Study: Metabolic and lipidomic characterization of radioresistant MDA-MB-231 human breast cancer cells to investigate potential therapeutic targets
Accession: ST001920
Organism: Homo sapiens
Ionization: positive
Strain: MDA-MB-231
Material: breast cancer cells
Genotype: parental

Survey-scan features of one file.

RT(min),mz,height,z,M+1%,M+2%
0.01,578.0,2.2e4,-,-,-
0.01,523.0,1.6e4,-,-,-
0.01,784.3,3.2e4,-,-,-
0.01,816.3,2.2e4,-,-,-
0.01,1054.4,1.6e4,-,-,-
0.01,830.3,1.6e4,-,-,-
0.02,805.3,2.4e4,-,-,-
0.02,577.4,1.7e4,-,-,-
0.02,943.9,1.6e4,-,-,-
0.02,834.8,1.8e4,-,-,-
0.02,774.2,1.6e4,-,-,-
0.02,578.9,2.8e4,-,-,-
0.02,815.0,2.2e4,-,-,-
0.02,1041.8,1.8e4,-,-,-
0.02,777.1,1.8e4,-,-,-
0.02,1028.4,1.7e4,-,-,-
0.02,848.1,1.6e4,-,-,-
0.02,1089.1,1.6e4,-,-,-
0.02,798.4,2.5e4,-,-,-
0.02,676.9,1.8e4,-,-,-
0.02,776.2,1.8e4,1,68,-
0.02,600.3,1.6e4,-,-,-
0.02,608.9,2.6e4,-,-,-
0.02,822.8,2.2e4,-,-,-
0.02,707.7,1.7e4,-,-,-
0.02,1063.6,1.6e4,-,-,-
0.03,895.3,2.3e4,-,-,-
0.03,822.3,1.9e4,-,-,-
0.03,744.5,1.7e4,-,-,-
0.03,772.5,1.9e4,-,-,-
0.03,1070.6,1.6e4,-,-,-
0.04,897.4,2.0e4,-,-,-
0.04,748.7,1.9e4,-,-,-
0.04,835.2,1.8e4,-,-,-
0.04,626.3,1.7e4,-,-,-
0.04,576.2,1.6e4,-,-,-
0.04,780.2,1.6e4,-,-,-
0.04,578.5,2.6e4,-,-,-
0.05,578.6,3.0e4,-,-,-
0.05,564.4,2.2e4,-,-,-
0.05,733.2,2.2e4,1,52,-
0.05,799.9,2.0e4,-,-,-
0.05,590.7,1.8e4,-,-,-
0.06,610.9,2.5e4,-,-,-
0.06,776.2,1.8e4,-,-,-
0.06,1038.4,2.0e4,1,71,-
0.06,686.1,1.7e4,-,-,-
0.06,798.9,1.8e4,-,-,-
0.06,1169.3,2.4e4,-,-,-
0.06,592.6,2.2e4,-,-,-
0.06,757.8,2.0e4,-,-,-
0.06,685.1,1.8e4,-,-,-
0.06,594.9,2.8e4,-,-,-
0.06,718.5,2.7e4,1,49,-
0.07,796.3,1.9e4,-,-,-
0.07,815.2,2.7e4,-,-,-
0.07,585.1,2.4e4,-,-,-
0.07,684.0,2.3e4,1,38,-
0.07,754.5,1.7e4,-,-,-
0.07,1055.6,1.6e4,-,-,-
0.07,592.8,2.2e4,-,-,-
0.07,986.3,1.8e4,-,-,-
0.07,895.5,2.7e4,-,-,-
0.07,784.2,2.4e4,-,-,-
0.07,611.9,1.9e4,-,-,-
0.07,809.0,2.1e4,-,-,-
0.07,704.4,2.0e4,-,-,-
0.07,522.4,1.9e4,-,-,-
0.07,561.1,1.6e4,-,-,-
0.08,783.5,2.6e4,-,-,-
0.08,735.1,1.7e4,-,-,-
0.08,811.3,1.6e4,-,-,-
0.08,733.5,3.0e4,-,-,-
0.08,1039.5,2.0e4,-,-,-
0.08,957.9,1.8e4,-,-,-
0.08,895.2,2.4e4,-,-,-
0.08,734.1,1.8e4,-,-,-
0.08,808.5,2.3e4,-,-,-
0.08,832.2,2.0e4,-,-,-
0.08,586.3,1.9e4,-,-,-
0.08,896.9,1.7e4,-,-,-
0.08,625.0,1.7e4,-,-,-
0.08,822.3,1.7e4,-,-,-
0.09,1036.5,2.1e4,-,-,-
0.09,811.2,1.8e4,-,-,-
0.09,763.0,1.6e4,-,-,-
0.09,798.7,2.0e4,-,-,-
0.09,598.7,1.8e4,-,-,-
0.09,1038.6,1.7e4,-,-,-
0.09,1056.9,1.7e4,-,-,-
0.09,895.3,2.7e4,-,-,-
0.09,576.5,2.1e4,-,-,-
0.09,772.8,1.8e4,-,-,-
0.09,591.0,1.7e4,-,-,-
0.10,733.5,3.0e4,-,-,-
0.10,1035.1,2.1e4,-,-,-
0.10,706.5,2.1e4,-,-,-
0.10,774.7,2.0e4,-,-,-
0.10,721.4,1.9e4,-,-,-
0.10,811.6,1.7e4,-,-,-
0.10,780.5,1.7e4,-,-,-
0.10,1036.1,2.8e4,-,-,-
0.10,791.0,2.1e4,-,-,-
0.10,815.7,2.0e4,-,-,-
0.10,585.4,1.8e4,-,-,-
0.10,615.0,1.6e4,-,-,-
0.10,750.4,1.6e4,-,-,-
0.10,730.5,1.6e4,-,-,-
0.10,508.6,2.4e4,-,-,-
0.10,613.0,1.9e4,-,-,-
0.10,577.6,1.8e4,-,-,-
0.10,754.5,1.7e4,-,-,-
0.10,945.0,1.6e4,-,-,-
0.10,836.4,1.6e4,-,-,-
0.10,610.1,2.5e4,-,-,-
0.10,770.4,2.3e4,1,52,-
0.10,1168.5,2.0e4,1,99,-
0.10,1041.4,1.9e4,-,-,-
0.10,768.3,1.8e4,-,-,-
0.10,1099.3,1.6e4,-,-,-
0.10,909.3,2.5e4,-,-,-
0.10,748.4,2.1e4,-,-,-
0.10,591.2,1.8e4,-,-,-
0.11,504.6,1.8e4,-,-,-
0.11,791.2,1.6e4,-,-,-
0.11,759.8,2.6e4,-,-,-
0.11,535.1,1.9e4,-,-,-
0.11,799.5,1.8e4,-,-,-
0.11,641.3,1.6e4,-,-,-
0.11,833.7,1.6e4,-,-,-
0.11,480.6,1.6e4,-,-,-
0.11,1042.1,1.6e4,-,-,-
0.11,895.5,3.1e4,-,-,-
0.11,824.0,2.0e4,-,-,-
0.11,763.3,1.6e4,1,73,-
0.11,746.6,2.9e4,-,-,-
0.11,703.5,2.6e4,-,-,-
0.11,706.5,2.9e4,-,-,-
0.11,986.4,2.6e4,-,-,-
0.11,584.8,2.4e4,-,-,-
0.11,806.8,1.8e4,-,-,-
0.11,685.0,1.7e4,-,-,-
0.11,687.1,1.6e4,-,-,-
0.12,782.4,2.5e4,-,-,-
0.12,684.1,1.9e4,-,-,-
0.12,1168.3,1.9e4,1,108,-
0.12,783.7,1.8e4,-,-,-
0.12,718.5,2.9e4,1,71,-
0.12,790.6,2.3e4,-,-,-
0.12,832.5,1.7e4,-,-,-
0.12,810.4,2.8e4,-,-,-
0.12,578.4,2.8e4,-,-,-
0.12,595.0,2.7e4,-,-,-
0.12,577.7,2.1e4,-,-,-
0.12,626.8,1.7e4,-,-,-
0.12,579.8,1.6e4,-,-,-
0.12,610.8,2.3e4,-,-,-
0.12,805.6,2.1e4,-,-,-
0.12,608.1,1.8e4,-,-,-
0.12,775.3,1.9e4,-,-,-
0.12,824.9,1.8e4,-,-,-
0.13,776.8,2.0e4,-,-,-
0.13,1042.9,1.7e4,-,-,-
0.13,596.0,1.6e4,-,-,-
0.13,1043.3,1.6e4,-,-,-
0.13,790.0,2.4e4,1,62,-
0.13,1036.2,2.2e4,-,-,-
0.13,718.6,1.9e4,-,-,-
0.13,811.4,1.9e4,-,-,-
0.13,612.5,1.8e4,-,-,-
0.13,762.4,3.1e4,-,-,-
0.13,832.9,2.5e4,-,-,-
0.13,1008.9,2.2e4,-,-,-
0.13,835.2,1.8e4,-,-,-
0.13,768.6,1.8e4,-,-,-
0.13,734.6,3.4e4,-,-,-
0.13,721.3,2.5e4,1,41,-
0.13,704.5,2.5e4,-,-,-
0.13,774.5,2.3e4,-,-,-
0.13,794.4,2.0e4,-,-,-
0.13,744.4,1.9e4,1,49,-
0.13,595.7,1.8e4,-,-,-
0.13,844.1,1.8e4,-,-,-
0.13,626.9,1.7e4,-,-,-
0.13,598.4,1.7e4,-,-,-
0.14,610.9,2.3e4,-,-,-
0.14,564.2,2.3e4,-,-,-
0.14,897.2,1.9e4,-,-,-
0.14,774.8,1.8e4,-,-,-
0.14,670.3,1.6e4,-,-,-
0.14,814.6,2.2e4,-,-,-
0.14,592.4,1.8e4,-,-,-
0.14,758.3,3.5e4,-,-,-
0.14,733.7,2.8e4,-,-,-
0.14,735.4,2.2e4,-,-,-
0.14,792.5,2.0e4,-,-,-
0.14,798.1,1.8e4,-,-,-
0.14,504.6,1.8e4,-,-,-
0.14,684.5,1.7e4,-,-,-
0.14,777.1,1.7e4,-,-,-
0.14,613.1,1.6e4,-,-,-
0.14,1169.2,1.6e4,-,-,-
0.14,532.2,3.5e4,1,42,-
0.14,624.7,1.8e4,-,-,-
0.14,1027.2,1.7e4,1,66,-
0.15,564.1,2.6e4,-,-,-
0.15,576.5,2.4e4,-,-,-
0.15,748.5,2.1e4,1,64,-
0.15,1041.2,1.7e4,-,-,-
0.15,706.5,2.5e4,-,-,-
0.15,747.5,2.1e4,-,-,-
0.15,794.7,1.7e4,-,-,-
0.15,1039.8,1.6e4,-,-,-
0.15,721.7,1.6e4,-,-,-
0.15,1036.0,2.7e4,-,-,-
0.15,958.5,1.8e4,-,-,-
0.15,584.8,1.7e4,-,-,-
0.15,1169.6,1.7e4,-,-,-
0.15,812.6,2.2e4,-,-,-
0.15,832.3,2.0e4,-,-,-
0.15,783.3,1.8e4,-,-,-
0.15,850.5,1.7e4,-,-,-
0.15,809.8,1.6e4,-,-,-
0.15,1072.2,1.6e4,1,75,-
0.16,733.5,2.8e4,-,-,-
0.16,815.3,2.4e4,-,-,-
0.16,768.6,1.8e4,-,-,-
0.16,703.5,1.8e4,-,-,-
0.16,685.1,1.8e4,-,-,-
0.16,703.7,1.8e4,-,-,-
0.16,793.3,1.7e4,-,-,-
0.16,611.5,1.7e4,-,-,-
0.16,1040.9,1.6e4,-,-,-
0.16,578.0,2.6e4,-,-,-
0.16,817.3,2.6e4,-,-,-
0.16,704.4,2.0e4,-,-,-
0.16,798.7,1.8e4,-,-,-
0.16,625.3,1.6e4,-,-,-
0.16,1042.2,2.0e4,-,-,-
0.16,624.9,1.8e4,-,-,-
0.16,1015.4,1.7e4,-,-,-
0.16,806.1,1.6e4,-,-,-
0.16,782.6,3.4e4,-,-,-
0.16,759.9,2.9e4,-,-,-
0.16,782.8,2.3e4,-,-,-
0.16,1168.1,2.1e4,-,-,-
0.16,1034.9,2.1e4,-,-,-
0.17,585.2,2.2e4,-,-,-
0.17,897.5,1.6e4,-,-,-
0.17,734.5,3.1e4,-,-,-
0.17,746.5,3.0e4,-,-,-
0.17,533.2,1.8e4,-,-,-
0.17,523.0,1.6e4,-,-,-
0.17,1015.2,1.6e4,-,-,-
0.17,594.7,3.5e4,-,-,-
0.17,610.8,2.3e4,-,-,-
0.17,1044.1,2.0e4,-,-,-
0.17,1169.1,1.8e4,-,-,-
0.17,595.0,3.1e4,-,-,-
0.17,578.5,3.0e4,-,-,-
0.17,774.6,3.0e4,-,-,-
0.17,824.7,2.0e4,-,-,-
0.17,943.9,1.9e4,-,-,-
0.17,671.4,1.7e4,-,-,-
0.17,895.7,2.9e4,1,87,-
0.17,810.5,2.7e4,-,-,-
0.17,809.7,2.6e4,-,-,-
0.17,1035.7,2.1e4,-,-,-
0.17,593.0,2.1e4,-,-,-
0.17,748.7,1.9e4,-,-,-
0.17,562.5,1.7e4,-,-,-
0.18,804.9,2.5e4,-,-,-
0.18,831.4,1.6e4,-,-,-
0.18,687.5,1.6e4,-,-,-
0.18,1069.8,1.6e4,1,80,-
0.18,585.2,2.2e4,-,-,-
0.18,687.9,2.0e4,-,-,-
0.18,821.1,2.1e4,-,-,-
0.18,706.6,2.0e4,-,-,-
0.18,812.5,1.9e4,-,-,-
0.18,813.4,1.6e4,-,-,-
0.18,641.0,1.6e4,-,-,-
0.18,1035.1,2.2e4,-,-,-
0.18,593.6,1.7e4,-,-,-
0.18,685.1,1.7e4,-,-,-
0.18,944.8,1.6e4,-,-,-
0.18,734.5,3.5e4,-,-,-
0.18,762.3,2.9e4,-,-,-
0.18,610.2,2.5e4,-,-,-
0.18,817.9,2.5e4,-,-,-
0.18,833.7,2.2e4,-,-,-
0.18,508.9,1.9e4,-,-,-
0.18,1034.9,1.9e4,-,-,-
0.19,733.9,2.6e4,-,-,-
0.19,985.4,2.4e4,-,-,-
0.19,766.4,2.3e4,-,-,-
0.19,577.1,2.1e4,-,-,-
0.19,822.8,2.0e4,-,-,-
0.19,985.1,1.9e4,-,-,-
0.19,812.3,1.8e4,-,-,-
0.19,1169.6,1.7e4,-,-,-
0.19,815.4,1.7e4,-,-,-
0.19,744.4,1.7e4,1,72,-
0.19,785.1,3.3e4,-,-,-
0.19,532.2,3.2e4,-,-,-
0.19,703.4,2.5e4,-,-,-
0.19,610.6,2.1e4,-,-,-
0.19,508.8,2.0e4,-,-,-
0.19,617.0,1.6e4,-,-,-
0.19,816.5,3.1e4,-,-,-
0.19,609.2,2.4e4,-,-,-
0.19,579.5,2.0e4,-,-,-
0.19,784.3,2.8e4,-,-,-
0.19,796.6,2.8e4,-,-,-
0.19,564.3,2.4e4,-,-,-
0.19,702.9,2.4e4,-,-,-
0.19,825.1,2.1e4,-,-,-
0.19,826.6,1.9e4,-,-,-
0.19,805.6,1.8e4,-,-,-
0.19,579.8,1.8e4,-,-,-
0.19,627.3,1.8e4,-,-,-
0.19,776.3,1.7e4,-,-,-
0.19,730.5,1.8e4,-,-,-
0.19,595.9,1.7e4,-,-,-
0.20,1070.3,3.1e4,-,-,-
0.20,611.3,2.1e4,-,-,-
0.20,1155.8,1.8e4,1,75,-
0.20,769.4,1.7e4,-,-,-
0.20,774.9,2.7e4,-,-,-
0.20,805.3,2.6e4,-,-,-
0.20,585.0,2.3e4,-,-,-
0.20,1037.0,2.3e4,-,-,-
0.20,613.0,2.0e4,-,-,-
0.20,815.6,1.9e4,-,-,-
0.20,609.4,1.9e4,-,-,-
0.20,1169.2,1.8e4,1,90,-
0.20,616.8,1.7e4,-,-,-
0.20,640.9,1.6e4,-,-,-
0.20,759.2,3.1e4,-,-,-
0.20,800.0,2.5e4,-,-,-
0.20,718.5,2.4e4,-,-,-
0.20,504.6,1.8e4,-,-,-
0.20,834.7,1.7e4,-,-,-
0.20,910.5,1.6e4,-,-,-
0.20,808.5,2.7e4,-,-,-
0.20,746.1,1.8e4,-,-,-
0.20,600.6,1.7e4,-,-,-
0.20,746.5,3.2e4,-,-,-
0.20,821.3,2.1e4,-,-,-
0.20,749.4,2.0e4,-,-,-
0.20,686.5,2.0e4,-,-,-
0.20,623.1,1.6e4,-,-,-
0.21,782.8,2.9e4,-,-,-
0.21,832.5,1.9e4,-,-,-
0.21,593.2,1.9e4,-,-,-
0.21,598.8,1.6e4,-,-,-
0.21,747.5,2.5e4,-,-,-
0.21,792.4,2.3e4,-,-,-
0.21,719.5,2.1e4,-,-,-
0.21,719.9,2.1e4,-,-,-
0.21,703.8,1.8e4,-,-,-
0.21,791.1,1.8e4,-,-,-
0.21,813.7,1.6e4,-,-,-
0.21,795.2,2.0e4,-,-,-
0.21,1038.0,1.8e4,-,-,-
0.21,1033.7,1.7e4,-,-,-
0.21,1071.4,1.7e4,-,-,-
0.21,733.7,3.5e4,-,-,-
0.21,1014.3,3.0e4,-,-,-
0.21,834.4,2.2e4,-,-,-
0.21,537.2,1.9e4,-,-,-
0.21,1041.8,1.7e4,-,-,-
0.22,1010.1,3.5e4,-,-,-
0.22,1035.3,2.4e4,-,-,-
0.22,806.4,2.1e4,1,65,-
0.22,794.8,1.7e4,-,-,-
0.22,832.1,2.3e4,-,-,-
0.22,508.6,2.3e4,-,-,-
0.22,756.5,1.9e4,-,-,-
0.22,577.3,1.8e4,-,-,-
0.22,806.6,1.7e4,1,81,-
0.22,810.3,1.6e4,-,-,-
0.22,1038.8,1.6e4,-,-,-
0.22,805.0,2.3e4,-,-,-
0.22,816.3,2.1e4,-,-,-
0.22,720.8,2.5e4,1,74,-
0.22,820.7,2.0e4,1,80,-
0.22,776.1,1.8e4,-,-,-
0.22,684.2,1.8e4,-,-,-
0.22,735.6,1.8e4,-,-,-
0.22,586.0,1.7e4,-,-,-
0.22,590.9,1.6e4,-,-,-
0.22,578.7,2.7e4,-,-,-
0.22,824.7,2.4e4,1,64,-
0.22,814.6,2.0e4,-,-,-
0.22,609.8,1.9e4,-,-,-
0.22,504.6,1.6e4,-,-,-
0.23,762.5,3.5e4,1,41,-
0.23,1034.3,2.4e4,-,-,-
0.23,748.5,2.2e4,-,-,-
